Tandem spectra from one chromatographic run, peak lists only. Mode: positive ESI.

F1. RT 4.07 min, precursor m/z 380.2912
```
mz 72.0561 intens 3079
mz 81.0704 intens 1334
mz 93.0700 intens 1113
mz 109.1014 intens 2214
mz 110.0728 intens 1545
mz 137.0954 intens 796
mz 212.1394 intens 1046
mz 212.1753 intens 2971
mz 348.2643 intens 10000
mz 349.2671 intens 1470
```

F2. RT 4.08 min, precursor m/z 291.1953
```
mz 81.0703 intens 7515
mz 95.0859 intens 5571
mz 107.0859 intens 5562
mz 109.0650 intens 6499
mz 119.0855 intens 7852
mz 131.0854 intens 6704
mz 135.0804 intens 10000
mz 145.1009 intens 6455
mz 147.0800 intens 5791
mz 291.1952 intens 5249
```

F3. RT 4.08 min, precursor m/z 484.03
```
mz 135.0438 intens 997
mz 239.0001 intens 264
mz 266.9580 intens 1015
mz 382.9846 intens 9429
mz 383.9874 intens 1697
mz 400.9964 intens 851
mz 410.9791 intens 10000
mz 411.9822 intens 1887
mz 415.0114 intens 605
mz 428.9901 intens 1127
```

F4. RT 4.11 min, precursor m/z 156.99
```
mz 74.9380 intens 3093
mz 78.9975 intens 889
mz 92.9484 intens 957
mz 97.0079 intens 2507
mz 106.9921 intens 5410
mz 110.0715 intens 488
mz 115.9642 intens 10000
mz 125.0025 intens 8223
mz 126.9555 intens 535
mz 133.9745 intens 2268
```

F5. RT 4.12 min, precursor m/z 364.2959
```
mz 84.0562 intens 2363
mz 84.0811 intens 2383
mz 98.0967 intens 4287
mz 140.1180 intens 3833
mz 208.1806 intens 10000
mz 210.1599 intens 5181
mz 228.1707 intens 3418
mz 332.2694 intens 4128
mz 346.2849 intens 2805
mz 364.2955 intens 9849
```

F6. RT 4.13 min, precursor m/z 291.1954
```
mz 55.0549 intens 4917
mz 67.0548 intens 4951
mz 79.0547 intens 5234
mz 81.0704 intens 9116
mz 97.1015 intens 4827
mz 107.0858 intens 5308
mz 119.0856 intens 10000
mz 131.0856 intens 5088
mz 145.1011 intens 4841
mz 147.0803 intens 9819
```

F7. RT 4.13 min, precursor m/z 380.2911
```
mz 60.0563 intens 2142
mz 64.0068 intens 2089
mz 72.0561 intens 6729
mz 81.0704 intens 1688
mz 140.1180 intens 2507
mz 156.1131 intens 2144
mz 212.1759 intens 1886
mz 224.1756 intens 10000
mz 294.2173 intens 1824
mz 348.2642 intens 1886
```

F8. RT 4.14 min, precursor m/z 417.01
```
mz 200.9950 intens 473
mz 241.0263 intens 471
mz 321.0155 intens 339
mz 327.9897 intens 682
mz 355.9844 intens 1232
mz 371.0082 intens 10000
mz 372.0113 intens 1030
```

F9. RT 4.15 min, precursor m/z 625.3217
```
mz 123.0420 intens 482
mz 161.0571 intens 10000
mz 189.0883 intens 1732
mz 193.0842 intens 597
mz 243.0988 intens 1000
mz 259.1300 intens 1143
mz 261.1094 intens 6069
mz 293.1351 intens 489
mz 327.1546 intens 1094
mz 361.1605 intens 1116
```

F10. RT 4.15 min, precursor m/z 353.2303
```
mz 69.0705 intens 681
mz 81.0702 intens 682
mz 83.0496 intens 731
mz 93.0700 intens 1079
mz 95.0855 intens 848
mz 107.0858 intens 688
mz 109.1014 intens 977
mz 147.1163 intens 662
mz 159.1168 intens 654
mz 353.2303 intens 10000
```

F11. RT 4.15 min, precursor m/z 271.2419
```
mz 81.0703 intens 2732
mz 95.0859 intens 3486
mz 105.0701 intens 2759
mz 109.1014 intens 4236
mz 121.1011 intens 3152
mz 161.1324 intens 3459
mz 175.1479 intens 3921
mz 201.1635 intens 3279
mz 215.1792 intens 3052
mz 271.2416 intens 10000
```

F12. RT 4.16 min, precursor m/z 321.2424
```
mz 81.0703 intens 5366
mz 93.0702 intens 4880
mz 95.0858 intens 6816
mz 107.0858 intens 7427
mz 109.1015 intens 4492
mz 111.0805 intens 5063
mz 121.1012 intens 6929
mz 123.0806 intens 4436
mz 123.1168 intens 4587
mz 321.2415 intens 10000
```

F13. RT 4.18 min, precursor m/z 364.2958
```
mz 69.0704 intens 1510
mz 72.0561 intens 884
mz 81.0703 intens 1870
mz 84.0560 intens 3608
mz 208.1808 intens 1836
mz 210.1599 intens 6592
mz 228.1706 intens 2808
mz 332.2698 intens 1047
mz 346.2853 intens 3003
mz 364.2953 intens 10000
```

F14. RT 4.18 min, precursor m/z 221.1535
```
mz 79.0547 intens 2932
mz 81.0703 intens 4143
mz 93.0702 intens 10000
mz 95.0858 intens 2915
mz 105.0702 intens 3030
mz 107.0858 intens 9160
mz 119.0856 intens 3135
mz 161.1322 intens 4355
mz 185.1325 intens 1935
mz 221.1534 intens 2827
```

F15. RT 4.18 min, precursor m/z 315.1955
```
mz 95.0859 intens 2913
mz 99.0443 intens 4158
mz 119.0856 intens 5654
mz 133.0647 intens 7153
mz 133.1013 intens 3022
mz 187.1478 intens 10000
mz 189.1637 intens 1935
mz 203.1060 intens 2441
mz 203.1426 intens 3267
mz 315.1948 intens 4521
```

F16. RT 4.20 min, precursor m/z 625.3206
```
mz 135.0414 intens 848
mz 161.0572 intens 10000
mz 175.0726 intens 1993
mz 189.0878 intens 3242
mz 193.0836 intens 5771
mz 259.1297 intens 4399
mz 261.1089 intens 6147
mz 289.1409 intens 1013
mz 293.1356 intens 1844
mz 361.1599 intens 883
```

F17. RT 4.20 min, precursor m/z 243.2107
```
mz 81.0703 intens 2196
mz 95.0858 intens 3459
mz 109.1012 intens 1997
mz 133.1011 intens 2072
mz 147.1167 intens 3093
mz 159.1167 intens 1797
mz 161.1324 intens 2705
mz 173.1324 intens 3472
mz 187.1478 intens 3186
mz 243.2104 intens 10000
```

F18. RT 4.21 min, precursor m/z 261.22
```
mz 81.0702 intens 2322
mz 95.0859 intens 10000
mz 97.1014 intens 3076
mz 109.1014 intens 5576
mz 123.1170 intens 2764
mz 133.1012 intens 2661
mz 147.1165 intens 2352
mz 151.1117 intens 4062
mz 243.2113 intens 2439
mz 261.2211 intens 9077
```

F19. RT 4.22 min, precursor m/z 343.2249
```
mz 67.0548 intens 206
mz 97.1013 intens 236
mz 125.0961 intens 186
mz 183.1738 intens 187
mz 240.2319 intens 5908
mz 241.2349 intens 646
mz 282.0880 intens 232
mz 297.0753 intens 225
mz 313.0687 intens 490
mz 343.2240 intens 10000
```

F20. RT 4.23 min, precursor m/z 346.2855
```
mz 69.0704 intens 2114
mz 81.0703 intens 2502
mz 84.0560 intens 9253
mz 95.0858 intens 756
mz 192.1492 intens 306
mz 210.1599 intens 10000
mz 211.1632 intens 854
mz 220.1805 intens 795
mz 226.2163 intens 616
mz 346.2842 intens 6260
```

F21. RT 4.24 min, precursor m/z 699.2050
```
mz 105.0702 intens 1266
mz 121.0286 intens 1471
mz 133.0647 intens 2588
mz 161.0596 intens 10000
mz 176.0441 intens 1747
mz 184.0493 intens 1334
mz 191.0697 intens 959
mz 193.0864 intens 1194
mz 205.0470 intens 1200
mz 215.0678 intens 1420
```

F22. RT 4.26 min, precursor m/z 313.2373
```
mz 67.0548 intens 6777
mz 69.0704 intens 6416
mz 79.0547 intens 4285
mz 81.0704 intens 9141
mz 93.0702 intens 6533
mz 95.0859 intens 7622
mz 107.0859 intens 6333
mz 109.1014 intens 6445
mz 121.1012 intens 10000
mz 137.0958 intens 4768
```

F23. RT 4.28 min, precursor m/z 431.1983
```
mz 114.0916 intens 795
mz 119.0605 intens 288
mz 195.0916 intens 1027
mz 220.0869 intens 10000
mz 221.0905 intens 937
mz 237.1134 intens 2144
mz 238.1166 intens 261
mz 313.1447 intens 5361
mz 314.1475 intens 725
mz 431.1979 intens 9087
```

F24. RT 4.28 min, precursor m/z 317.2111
```
mz 95.0859 intens 3335
mz 99.0444 intens 4626
mz 139.1117 intens 4854
mz 163.1480 intens 2930
mz 165.0911 intens 2402
mz 187.1481 intens 8022
mz 205.1586 intens 3496
mz 229.1224 intens 2610
mz 299.2005 intens 10000
mz 317.2109 intens 7910
```

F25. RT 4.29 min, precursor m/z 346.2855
```
mz 69.0705 intens 1564
mz 81.0705 intens 1599
mz 84.0562 intens 5938
mz 95.0860 intens 414
mz 192.1500 intens 278
mz 210.1602 intens 10000
mz 211.1635 intens 563
mz 220.1810 intens 305
mz 242.2387 intens 350
mz 346.2855 intens 4446
```

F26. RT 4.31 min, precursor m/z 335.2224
```
mz 95.0861 intens 2959
mz 99.0446 intens 2864
mz 119.0859 intens 2151
mz 139.1119 intens 4998
mz 179.1069 intens 3589
mz 187.1483 intens 10000
mz 205.1590 intens 3694
mz 299.2010 intens 8872
mz 317.2110 intens 8271
mz 335.2198 intens 2861
```

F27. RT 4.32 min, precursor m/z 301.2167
```
mz 69.0705 intens 1876
mz 95.0860 intens 1359
mz 107.0860 intens 1190
mz 109.1014 intens 1256
mz 191.1432 intens 1664
mz 205.1228 intens 1522
mz 231.1382 intens 1582
mz 243.1745 intens 1550
mz 283.2061 intens 3372
mz 301.2163 intens 10000
```

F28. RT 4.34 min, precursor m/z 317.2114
```
mz 99.0443 intens 3979
mz 105.0702 intens 2003
mz 125.0598 intens 2673
mz 139.1117 intens 6436
mz 163.1480 intens 1964
mz 179.1066 intens 3330
mz 187.1479 intens 10000
mz 205.1585 intens 3403
mz 299.2003 intens 6040
mz 317.2109 intens 4609
```

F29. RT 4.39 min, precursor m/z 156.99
```
mz 74.9381 intens 2866
mz 78.9976 intens 773
mz 92.9485 intens 1066
mz 97.0080 intens 1930
mz 106.9922 intens 4626
mz 110.0716 intens 380
mz 115.9643 intens 10000
mz 125.0026 intens 6807
mz 126.9554 intens 373
mz 133.9747 intens 2141
```

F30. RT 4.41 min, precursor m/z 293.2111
```
mz 55.0549 intens 5732
mz 67.0548 intens 5039
mz 79.0548 intens 5161
mz 81.0704 intens 6865
mz 95.0495 intens 10000
mz 107.0494 intens 5854
mz 107.0857 intens 7080
mz 137.0961 intens 6875
mz 149.0960 intens 9707
mz 163.1117 intens 4763
```

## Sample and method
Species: Euphorbiaceae
MS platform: Q-Exactive Plus
Preparation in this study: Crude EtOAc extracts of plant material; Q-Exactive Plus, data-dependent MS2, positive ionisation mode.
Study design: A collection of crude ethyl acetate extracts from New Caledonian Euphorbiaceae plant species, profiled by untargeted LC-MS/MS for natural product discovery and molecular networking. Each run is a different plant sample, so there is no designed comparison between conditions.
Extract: ethyl acetate
Method: Q-Exactive Plus, ddMS2, positive mode
Material: plant crude extract
Setting: New Caledonia
Title: New Caledonian Euphorbiaceae part1
Keywords: euphorbiaceae, new-caledonia
